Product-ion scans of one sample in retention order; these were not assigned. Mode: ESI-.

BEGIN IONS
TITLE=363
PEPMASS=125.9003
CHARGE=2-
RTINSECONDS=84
125.8999 100
59.3875 4
66.1839 3
71.8277 3
60.4725 3
57.0243 3
57.3834 3
52.9894 3
END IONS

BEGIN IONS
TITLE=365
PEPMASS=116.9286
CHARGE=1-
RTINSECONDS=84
116.9287 100
99.9259 10
END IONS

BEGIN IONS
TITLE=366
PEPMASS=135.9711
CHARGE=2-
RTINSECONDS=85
135.9711 100
109.9421 8
80.9649 6
105.9605 2
50.1493 1
79.9572 1
102.1434 1
END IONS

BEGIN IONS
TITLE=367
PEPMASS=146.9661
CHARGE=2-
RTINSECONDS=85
61.9879 100
END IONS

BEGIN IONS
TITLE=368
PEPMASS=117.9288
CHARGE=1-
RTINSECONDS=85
117.9288 100
100.9260 11
62.0785 1
END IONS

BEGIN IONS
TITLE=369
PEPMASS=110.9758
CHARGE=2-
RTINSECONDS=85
110.9759 100
79.9572 8
95.9522 2
95.9345 1
129.7238 1
113.1219 1
77.3953 1
121.3251 1
100.4703 1
94.0028 1
120.4054 1
84.8507 1
59.7939 1
68.5302 1
END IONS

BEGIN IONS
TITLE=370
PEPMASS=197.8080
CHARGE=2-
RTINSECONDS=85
91.6319 100
91.6344 97
149.7246 74
183.8631 72
172.4825 70
105.9548 67
86.7172 66
87.8631 64
127.3407 57
58.7884 56
63.6932 56
58.9777 53
51.7953 52
51.3300 50
END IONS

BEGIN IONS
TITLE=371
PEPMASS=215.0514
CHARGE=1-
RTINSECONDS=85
215.0516 100
86.9752 1
152.9060 1
179.7791 1
102.9569 1
124.1395 1
END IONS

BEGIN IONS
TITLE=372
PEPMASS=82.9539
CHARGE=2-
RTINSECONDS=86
82.9540 100
66.9588 2
86.7753 1
90.7210 1
70.9944 1
57.4438 1
END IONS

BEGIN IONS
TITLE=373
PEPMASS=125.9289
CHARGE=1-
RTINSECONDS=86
125.9290 100
93.4698 2
80.1442 2
95.4167 2
64.8390 1
55.7281 1
53.5874 1
END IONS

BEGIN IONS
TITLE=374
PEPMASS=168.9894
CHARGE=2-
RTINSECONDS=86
168.9895 100
125.0973 22
187.1414 11
97.6938 11
59.1552 10
85.3375 10
117.0322 10
77.8186 9
104.6763 9
67.2958 9
52.3582 9
91.0920 9
97.2632 9
58.5803 9
56.5107 8
80.4603 8
58.4146 8
END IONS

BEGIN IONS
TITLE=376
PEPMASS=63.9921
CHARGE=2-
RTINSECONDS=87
63.9921 100
63.9620 3
END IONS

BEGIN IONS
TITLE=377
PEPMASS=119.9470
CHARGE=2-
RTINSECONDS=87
61.9879 100
79.9570 11
END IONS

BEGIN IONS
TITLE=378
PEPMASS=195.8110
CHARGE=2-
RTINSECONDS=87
172.8538 100
106.5633 89
218.4296 87
88.1244 83
110.9759 81
135.1787 80
72.5825 79
92.7182 78
71.0227 73
76.0246 71
66.7639 70
65.9917 70
74.7821 66
59.5408 66
74.4904 63
END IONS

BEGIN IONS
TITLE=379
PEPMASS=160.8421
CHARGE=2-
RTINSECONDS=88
123.9023 100
125.9000 95
148.4813 50
156.6237 45
114.9665 43
170.4284 42
130.8075 41
82.6776 40
75.6734 37
66.8370 36
76.5885 36
122.1113 36
74.8226 35
113.4646 35
54.9149 35
65.1366 34
119.2812 34
50.1539 34
53.2446 31
END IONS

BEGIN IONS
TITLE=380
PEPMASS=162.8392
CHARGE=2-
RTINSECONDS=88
116.9211 100
61.9878 88
162.8392 82
182.9550 58
127.8974 58
144.9516 57
123.2344 54
78.6304 53
183.0348 49
72.2218 48
55.6000 47
67.7595 47
65.7548 46
94.0205 43
56.0907 41
71.6663 40
68.5412 40
59.2555 40
END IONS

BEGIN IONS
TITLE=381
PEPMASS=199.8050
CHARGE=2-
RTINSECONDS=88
91.6334 100
137.7454 87
86.4548 77
145.1451 74
97.2436 74
219.8510 69
216.7215 69
109.6604 65
65.5363 64
176.5274 63
53.1261 62
92.2879 62
165.9167 61
187.6324 60
63.4324 60
74.1153 57
67.4432 57
56.9028 52
61.5077 51
55.7755 50
51.3470 49
55.7640 48
51.2239 45
END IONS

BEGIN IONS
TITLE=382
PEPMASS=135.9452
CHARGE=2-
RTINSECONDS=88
135.9453 100
109.9421 80
80.9650 59
105.9605 10
152.0602 5
99.6650 5
120.0736 5
END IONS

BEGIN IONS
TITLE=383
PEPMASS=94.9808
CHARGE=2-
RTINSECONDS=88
94.9808 100
79.9571 23
76.9697 2
71.7833 2
67.0297 2
102.5536 2
114.7609 2
69.4363 2
92.1714 2
81.8824 1
71.4513 1
59.6273 1
90.9545 1
96.6588 1
84.6882 1
100.6742 1
END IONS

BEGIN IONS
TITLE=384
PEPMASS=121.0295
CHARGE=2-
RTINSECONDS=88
121.0296 100
131.4533 2
92.6364 2
83.4126 2
114.4351 2
117.3829 2
108.7502 2
99.1693 2
73.0983 2
54.9005 2
52.2500 2
55.8933 1
53.9256 1
END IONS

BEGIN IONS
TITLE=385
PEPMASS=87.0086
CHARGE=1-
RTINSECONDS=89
87.0085 100
70.0219 71
60.8938 63
END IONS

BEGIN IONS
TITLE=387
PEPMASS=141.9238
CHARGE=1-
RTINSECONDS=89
99.9259 100
109.9340 62
141.9240 48
END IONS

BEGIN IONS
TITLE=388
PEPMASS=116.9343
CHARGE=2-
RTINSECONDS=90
99.9258 100
END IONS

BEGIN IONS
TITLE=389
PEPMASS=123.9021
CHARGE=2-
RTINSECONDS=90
123.9022 100
85.8278 2
105.3177 2
75.7858 2
70.4171 1
134.1522 1
77.9198 1
63.1467 1
95.9124 1
108.6383 1
78.4910 1
65.8436 1
119.2381 1
79.7045 1
56.6570 1
65.4716 1
66.9992 1
87.3404 1
62.9937 1
END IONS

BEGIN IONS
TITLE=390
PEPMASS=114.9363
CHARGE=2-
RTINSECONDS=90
114.9368 100
97.9313 6
71.0499 2
71.0134 1
108.1166 1
102.3586 1
134.9211 1
56.9600 1
72.5457 1
121.0131 1
63.1332 1
61.4523 1
77.7266 1
51.1858 1
END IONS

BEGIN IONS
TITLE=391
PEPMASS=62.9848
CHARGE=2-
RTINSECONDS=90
62.9849 100
62.9921 32
END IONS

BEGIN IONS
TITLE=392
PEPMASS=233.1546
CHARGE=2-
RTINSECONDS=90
233.1548 100
141.0016 7
237.7932 4
125.9346 3
112.0467 3
96.7691 3
80.1992 3
99.8608 3
164.4860 3
176.7970 3
60.3632 3
68.5838 3
99.5805 3
66.7241 2
END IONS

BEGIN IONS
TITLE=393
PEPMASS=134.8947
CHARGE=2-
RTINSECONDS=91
134.8948 100
151.7853 3
98.2168 3
115.6858 3
123.0394 3
111.9500 3
84.7822 3
126.1921 3
106.2913 3
54.9857 3
100.6104 3
56.0228 3
52.4146 3
END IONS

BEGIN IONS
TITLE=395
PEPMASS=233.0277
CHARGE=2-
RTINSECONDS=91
233.0280 100
141.0019 11
107.2462 3
215.9299 2
182.6821 2
110.9707 2
73.9170 2
61.0110 2
56.5837 2
89.7548 2
84.9349 2
73.3089 2
75.7432 2
50.8630 2
END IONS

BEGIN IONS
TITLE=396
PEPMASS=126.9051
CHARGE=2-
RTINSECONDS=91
126.9052 100
109.0164 3
64.1443 3
73.4174 3
66.9222 2
END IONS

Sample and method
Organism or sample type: Mus musculus
Instrument: Thermo Exactive Plus Orbitrap
Sample: genotype: wild type; time: 9 h; material: bone marrow-derived macrophages; method: HILIC, negative mode; treatment: LPS; chromatography: HILIC; XBridge BEH Amide (150 x 2.1mm, 2.5um)
Title: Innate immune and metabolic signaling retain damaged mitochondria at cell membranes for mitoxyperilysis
